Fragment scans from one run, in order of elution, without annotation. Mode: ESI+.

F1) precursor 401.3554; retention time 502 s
129.0233; 58 / 183.0974; 74 / 201.0846; 999 / 201.9895; 46 / 255.1153; 49 / 293.1203; 45 /
295.0667; 22 / 311.0669; 240 / 329.0626; 339 / 330.0539; 66 / 365.1217; 26 / 383.1017; 84 /
384.2179; 29

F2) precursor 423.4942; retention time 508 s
189.0865; 112 / 195.0587; 156 / 199.0470; 126 / 229.1392; 109 / 245.1426; 112 / 264.8366; 126 /
277.0755; 135 / 279.0825; 158 / 281.1100; 174 / 283.1098; 180 / 285.2060; 110 / 295.2088; 129 /
299.1404; 108 / 307.2480; 158 / 311.1447; 95 / 317.0812; 143 / 324.1157; 124 / 325.1736; 153 /
336.0206; 100 / 337.1840; 114 / 349.2207; 150 / 351.1330; 157 / 369.1202; 154 / 377.2377; 127 /
379.1133; 183 / 379.2981; 182 / 387.2820; 298 / 389.2587; 267 / 395.1937; 99 / 396.2693; 107 /
403.3515; 163 / 403.9483; 168 / 405.2436; 999 / 406.1821; 210 / 407.2415; 263 / 409.2755; 96

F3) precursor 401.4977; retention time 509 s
119.0822; 50 / 129.0117; 107 / 133.0024; 136 / 145.0620; 84 / 171.0504; 77 / 177.0543; 48 /
178.1143; 79 / 183.0427; 153 / 195.0145; 60 / 201.0454; 999 / 202.0159; 88 / 207.0733; 81 /
251.1125; 94 / 255.2397; 82 / 261.0846; 56 / 295.1461; 83 / 308.0791; 55 / 311.0474; 291 /
313.1066; 48 / 329.0252; 330 / 329.2075; 61 / 329.7417; 160 / 339.0130; 47 / 341.2679; 56 /
343.2228; 80 / 343.9704; 51 / 354.1155; 48 / 355.9943; 64 / 377.7202; 126 / 381.9943; 114 /
382.1859; 52 / 382.9948; 114 / 383.1928; 224 / 384.2111; 150 / 385.2393; 50 / 390.4764; 52

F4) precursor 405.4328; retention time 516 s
149.1262; 35 / 177.1928; 20 / 219.1136; 47 / 237.1278; 272 / 238.1922; 27 / 239.1065; 34 /
247.1131; 35 / 259.1281; 20 / 299.1855; 25 / 309.2036; 35 / 311.3156; 23 / 315.2385; 52 /
317.2424; 83 / 327.2560; 116 / 328.2712; 51 / 345.2481; 999 / 346.2383; 253 / 351.2412; 192 /
352.2972; 38 / 357.2759; 77 / 358.2401; 30 / 369.2646; 243 / 370.2654; 62 / 375.2379; 170 /
376.2399; 30 / 387.2240; 730 / 388.2345; 171

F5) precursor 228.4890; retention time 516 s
174.8598; 320 / 191.0524; 999

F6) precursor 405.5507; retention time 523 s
147.1086; 34 / 159.0472; 28 / 177.1823; 28 / 191.0534; 32 / 195.0047; 31 / 209.0616; 31 /
215.2166; 92 / 219.1728; 50 / 231.1108; 52 / 237.0994; 248 / 263.1695; 39 / 281.1104; 56 /
305.2573; 43 / 307.1827; 80 / 309.1519; 49 / 315.1843; 47 / 317.2483; 59 / 323.1342; 34 /
327.2310; 129 / 329.1241; 38 / 335.1759; 36 / 337.1856; 27 / 345.2015; 999 / 346.2566; 68 /
347.2914; 48 / 351.1556; 89 / 351.3549; 39 / 357.3326; 60 / 361.2594; 27 / 369.1956; 167 /
375.2047; 120 / 377.2868; 115 / 386.2180; 34 / 387.2414; 599 / 388.2768; 41 / 389.2070; 42

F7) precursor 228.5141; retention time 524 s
100.0497; 664 / 180.9703; 865 / 193.1808; 999 / 199.0967; 809 / 202.9275; 905 / 209.0525; 751 /
219.0222; 769

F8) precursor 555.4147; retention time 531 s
317.1157; 152 / 339.0247; 165 / 343.0919; 154 / 373.1420; 180 / 391.2977; 155 / 395.0366; 161 /
423.1696; 327 / 425.3657; 157 / 444.2097; 211 / 449.2009; 168 / 459.0976; 172 / 461.9594; 205 /
464.2046; 178 / 468.3479; 238 / 473.9908; 258 / 475.7726; 198 / 478.1351; 390 / 493.1201; 332 /
494.3343; 170 / 495.3602; 314 / 497.1375; 186 / 501.4206; 155 / 511.1712; 999 / 512.3077; 483 /
514.1381; 260 / 517.4550; 186 / 522.3698; 199 / 526.2087; 173 / 528.0333; 248 / 535.1849; 189 /
536.2254; 510 / 537.2124; 586 / 538.0840; 186 / 538.2702; 387 / 539.0931; 242 / 547.7723; 171

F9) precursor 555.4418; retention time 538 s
182.0530; 178 / 213.0217; 264 / 254.1667; 216 / 345.1833; 194 / 347.0845; 300 / 361.0403; 178 /
363.2064; 197 / 389.1642; 191 / 392.2282; 211 / 410.0218; 362 / 423.1824; 301 / 429.2094; 226 /
449.0707; 251 / 457.0218; 242 / 467.2646; 809 / 479.0228; 246 / 485.1482; 277 / 493.1976; 503 /
494.3935; 240 / 509.0713; 204 / 510.2665; 294 / 511.1516; 999 / 512.1959; 647 / 518.1479; 405 /
519.2229; 328 / 535.2809; 462 / 536.0620; 181 / 536.2942; 370 / 536.5478; 232 / 536.9209; 301 /
537.2413; 547 / 537.8700; 294 / 539.4574; 243 / 547.3970; 224 / 552.7257; 310 / 553.2076; 224

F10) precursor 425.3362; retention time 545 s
171.0579; 230 / 173.0802; 87 / 185.1108; 75 / 225.1026; 134 / 227.0694; 111 / 231.1936; 80 /
235.1752; 129 / 263.1137; 141 / 265.0878; 191 / 277.0755; 89 / 281.1055; 171 / 283.0982; 254 /
284.1648; 72 / 285.1033; 101 / 287.1209; 81 / 291.1074; 92 / 293.1550; 395 / 305.1439; 107 /
307.1463; 98 / 309.1782; 160 / 310.1515; 100 / 311.1484; 707 / 312.1437; 79 / 319.1343; 378 /
320.1542; 127 / 327.1911; 340 / 328.2028; 99 / 337.1400; 317 / 338.1661; 83 / 379.3363; 119 /
389.2233; 780 / 390.2448; 200 / 406.2308; 92 / 407.2854; 999 / 408.2175; 343 / 409.2839; 97

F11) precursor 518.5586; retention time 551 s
184.0410; 999 / 185.0322; 61 / 500.2883; 885 / 501.2821; 213 / 502.3158; 21

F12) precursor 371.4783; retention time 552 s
152.9905; 22 / 198.8969; 20 / 247.2076; 27 / 259.1443; 53 / 260.1949; 29 / 268.2400; 999 /
269.3218; 59 / 277.1876; 128 / 278.1718; 38 / 282.1185; 39 / 294.1521; 59 / 295.1553; 26 /
300.0164; 23 / 318.2410; 24 / 352.2646; 113 / 353.1832; 40 / 354.1851; 68

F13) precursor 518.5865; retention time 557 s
184.0511; 999 / 185.0419; 50 / 500.2660; 876 / 501.2844; 254 / 502.2394; 38

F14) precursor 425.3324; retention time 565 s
171.0254; 171 / 172.0555; 58 / 177.1009; 42 / 209.1577; 53 / 223.0648; 58 / 231.1216; 77 /
237.0834; 102 / 239.0852; 55 / 247.1715; 63 / 249.2238; 121 / 253.0928; 44 / 261.0807; 41 /
267.0999; 49 / 281.1846; 49 / 283.0863; 76 / 285.1655; 71 / 301.1974; 124 / 305.1100; 65 /
309.1194; 42 / 319.2000; 154 / 320.2866; 42 / 323.1904; 62 / 337.2036; 76 / 341.1672; 44 /
355.2009; 107 / 361.2129; 48 / 371.2154; 46 / 379.2167; 76 / 389.2166; 999 / 390.2112; 235 /
395.3951; 42 / 405.2347; 55 / 406.2531; 87 / 407.2915; 633 / 408.2786; 100 / 423.1877; 48

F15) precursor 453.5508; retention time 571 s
175.0887; 999 / 176.0849; 112 / 279.2260; 58 / 286.8660; 25 / 311.2631; 118 / 391.1569; 31 /
434.2267; 414 / 435.2341; 159 / 436.2530; 51 / 437.2332; 28

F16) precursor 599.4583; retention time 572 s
243.9904; 127 / 302.1780; 128 / 311.1259; 284 / 317.2479; 159 / 332.0851; 538 / 333.1773; 230 /
333.9099; 227 / 335.1924; 296 / 377.3671; 138 / 415.1892; 108 / 427.1780; 152 / 443.3769; 124 /
449.2121; 194 / 474.0873; 106 / 480.7720; 114 / 502.2448; 123 / 510.0537; 135 / 511.2451; 305 /
512.2385; 154 / 513.2955; 422 / 537.3638; 254 / 538.1786; 163 / 555.2405; 999 / 556.2892; 197 /
557.4758; 143 / 567.3661; 172 / 572.3586; 107 / 577.6895; 137 / 579.3973; 106 / 579.6013; 119 /
580.1262; 210 / 581.1788; 978 / 582.1779; 293 / 582.3479; 176 / 583.3350; 413 / 590.2096; 129

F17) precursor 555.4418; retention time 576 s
263.0845; 48 / 289.0912; 999 / 290.1268; 238 / 340.1155; 45 / 361.1133; 50 / 368.1468; 68 /
371.2405; 79 / 383.3969; 57 / 413.0847; 50 / 422.2127; 107 / 423.2495; 145 / 429.1987; 52 /
447.1987; 64 / 449.1965; 87 / 451.0845; 47 / 451.3401; 47 / 467.1878; 47 / 479.1424; 68 /
488.4915; 44 / 493.9596; 47 / 496.0844; 45 / 497.1143; 52 / 501.3264; 50 / 511.2491; 350 /
512.2238; 59 / 515.3035; 73 / 520.1129; 103 / 520.9084; 51 / 535.3851; 98 / 536.2089; 74 /
536.8951; 62 / 537.3486; 119 / 538.1440; 84 / 538.5029; 50 / 539.3850; 50 / 552.8689; 43

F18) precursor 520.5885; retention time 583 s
184.0626; 999 / 185.0693; 49 / 502.3216; 821 / 503.2804; 254 / 504.2896; 48

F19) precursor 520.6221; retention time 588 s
184.0314; 999 / 185.0848; 61 / 486.3255; 23 / 502.3098; 774 / 503.3069; 237 / 504.3245; 67

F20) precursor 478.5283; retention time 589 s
337.2601; 999 / 338.2269; 175 / 339.2126; 23 / 371.2345; 23 / 443.1389; 26 / 459.2626; 62 /
460.2078; 301 / 461.2262; 99

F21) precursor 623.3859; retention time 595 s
299.0718; 49 / 327.1902; 59 / 342.2813; 49 / 349.0927; 86 / 353.0550; 85 / 369.1229; 119 /
413.1782; 51 / 423.1766; 144 / 424.2044; 45 / 427.2588; 47 / 469.1473; 61 / 477.2556; 158 /
481.5530; 84 / 485.1537; 62 / 495.2701; 154 / 497.1732; 79 / 534.1907; 68 / 539.1264; 46 /
542.1702; 45 / 551.1604; 247 / 551.7971; 69 / 569.3370; 238 / 573.7408; 53 / 576.1331; 136 /
577.2482; 200 / 578.1108; 144 / 579.0525; 47 / 584.0037; 92 / 592.3622; 76 / 594.3884; 73 /
602.4620; 52 / 604.3324; 120 / 605.2993; 130 / 607.3716; 73 / 620.8972; 50 / 621.3629; 999

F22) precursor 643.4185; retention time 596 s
213.0707; 164 / 221.0138; 133 / 259.1472; 114 / 268.0382; 150 / 303.3076; 136 / 389.1348; 114 /
441.1218; 121 / 448.1471; 117 / 461.9284; 129 / 462.3672; 112 / 462.6812; 175 / 489.9604; 143 /
493.1449; 141 / 503.1861; 293 / 504.2313; 242 / 537.1658; 129 / 554.3454; 155 / 555.0923; 131 /
555.3242; 179 / 556.3190; 322 / 562.3031; 117 / 567.8368; 116 / 577.7900; 118 / 578.1634; 131 /
581.8361; 113 / 583.2565; 217 / 599.2742; 886 / 605.4905; 143 / 606.3871; 133 / 621.6782; 120 /
623.2506; 353 / 624.1634; 999 / 625.2807; 392 / 626.2124; 362 / 626.4174; 148 / 628.3347; 169

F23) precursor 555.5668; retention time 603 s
172.9761; 71 / 183.0716; 75 / 187.1258; 67 / 225.1264; 114 / 235.1391; 72 / 269.2852; 80 /
301.1213; 72 / 319.1718; 66 / 321.2465; 109 / 325.2990; 79 / 327.2121; 67 / 332.1733; 68 /
355.2687; 87 / 391.2137; 68 / 401.3005; 84 / 407.4028; 70 / 409.2442; 87 / 413.4462; 67 /
415.4341; 217 / 417.3286; 75 / 433.2036; 80 / 441.4027; 93 / 451.2658; 106 / 467.2616; 167 /
487.3845; 173 / 493.4950; 69 / 494.3047; 68 / 503.4949; 252 / 511.2539; 274 / 521.4230; 999 /
536.2478; 248 / 537.1592; 130 / 537.3612; 99 / 537.9388; 150 / 538.1948; 139 / 539.3887; 688

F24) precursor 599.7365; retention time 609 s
171.1182; 184 / 244.0803; 76 / 262.2765; 51 / 287.2443; 42 / 301.0948; 121 / 386.9121; 67 /
390.2092; 43 / 412.3931; 223 / 413.3531; 47 / 413.8661; 39 / 414.4594; 69 / 430.3342; 58 /
455.4419; 38 / 467.1590; 47 / 513.1504; 71 / 518.4304; 45 / 537.2387; 63 / 538.3347; 86 /
539.3628; 66 / 542.3970; 76 / 546.4906; 46 / 555.2253; 327 / 558.4905; 57 / 563.1321; 44 /
563.3453; 57 / 564.4662; 53 / 565.4001; 135 / 566.3914; 97 / 568.3344; 55 / 577.2617; 57 /
577.6811; 44 / 580.3507; 143 / 581.3281; 133 / 582.4481; 826 / 583.4017; 999 / 584.4981; 314

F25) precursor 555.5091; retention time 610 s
242.9904; 152 / 313.1989; 214 / 330.2169; 104 / 360.0529; 180 / 367.2407; 103 / 368.0219; 123 /
387.3036; 112 / 389.3440; 169 / 396.1947; 140 / 405.2073; 180 / 413.1780; 119 / 423.1538; 232 /
425.1686; 217 / 426.1782; 135 / 435.2409; 151 / 448.0725; 139 / 454.3030; 148 / 467.1351; 106 /
467.3728; 110 / 473.8356; 138 / 478.0841; 111 / 481.6993; 166 / 486.5574; 149 / 493.2022; 267 /
508.0522; 192 / 511.1689; 999 / 512.2379; 179 / 519.2411; 155 / 536.0497; 128 / 536.3423; 162 /
537.3607; 286 / 538.3160; 823 / 538.9283; 121 / 539.2220; 233 / 544.5859; 105 / 546.3448; 373

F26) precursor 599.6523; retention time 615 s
171.0718; 52 / 245.1155; 57 / 272.0843; 47 / 275.2408; 54 / 349.1469; 39 / 352.3345; 42 /
365.2429; 44 / 394.1162; 47 / 408.2721; 36 / 443.3354; 84 / 445.7100; 44 / 453.1673; 39 /
486.2097; 38 / 505.5534; 83 / 511.2766; 36 / 512.4283; 47 / 513.6152; 41 / 519.4911; 36 /
537.1196; 53 / 538.2472; 71 / 541.4637; 70 / 552.2515; 101 / 553.2584; 43 / 555.1938; 155 /
556.2415; 39 / 559.6649; 56 / 564.4362; 55 / 565.2965; 99 / 577.3053; 46 / 580.4735; 65 /
581.2803; 94 / 581.9383; 53 / 582.4318; 999 / 583.4305; 302 / 589.4597; 40 / 598.0723; 65

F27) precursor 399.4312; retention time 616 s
199.0229; 342 / 199.9634; 32 / 224.9907; 28 / 243.0467; 26 / 296.2767; 148 / 298.7416; 32 /
299.1123; 999 / 300.1046; 95 / 382.3103; 28 / 383.1630; 24

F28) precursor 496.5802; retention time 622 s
184.0429; 261 / 185.0637; 30 / 478.3213; 999 / 479.3162; 240 / 480.2874; 42

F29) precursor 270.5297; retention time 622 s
109.1463; 165 / 127.0567; 92 / 135.1412; 37 / 139.0216; 174 / 145.0583; 274 / 149.0839; 191 /
167.1778; 105 / 169.0172; 43 / 172.9907; 405 / 183.0529; 164 / 201.1333; 359 / 205.1348; 444 /
209.2402; 142 / 211.1144; 137 / 215.2050; 67 / 225.0197; 55 / 228.9904; 138 / 233.0834; 89 /
234.8676; 523 / 236.0536; 180 / 242.9903; 164 / 249.7363; 44 / 251.1610; 999 / 253.0323; 428

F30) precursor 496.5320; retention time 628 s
184.0399; 249 / 185.9791; 23 / 235.0849; 24 / 240.1391; 29 / 283.0964; 22 / 339.9951; 38 /
340.2856; 55 / 341.2909; 24 / 351.1223; 25 / 396.0690; 58 / 398.0082; 31 / 409.2650; 22 /
412.2173; 25 / 433.2009; 23 / 437.1926; 34 / 451.0548; 28 / 452.2575; 35 / 452.8388; 23 /
454.0453; 21 / 455.1721; 25 / 458.9930; 26 / 467.2940; 31 / 467.8281; 25 / 468.0922; 23 /
468.3565; 27 / 468.7193; 32 / 468.9440; 22 / 469.3745; 49 / 477.2343; 67 / 478.3268; 999 /
479.0237; 28 / 479.3780; 218 / 480.3192; 104 / 481.0639; 21

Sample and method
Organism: Fungi
Acquired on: amaZon X
Preparation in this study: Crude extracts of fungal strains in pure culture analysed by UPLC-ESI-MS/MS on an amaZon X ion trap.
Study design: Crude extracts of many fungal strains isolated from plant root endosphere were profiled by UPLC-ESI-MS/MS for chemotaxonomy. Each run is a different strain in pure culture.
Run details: setting: root endosphere isolate; method: UPLC-ESI-MS/MS, amaZon X; material: crude extract of pure fungal culture
Study: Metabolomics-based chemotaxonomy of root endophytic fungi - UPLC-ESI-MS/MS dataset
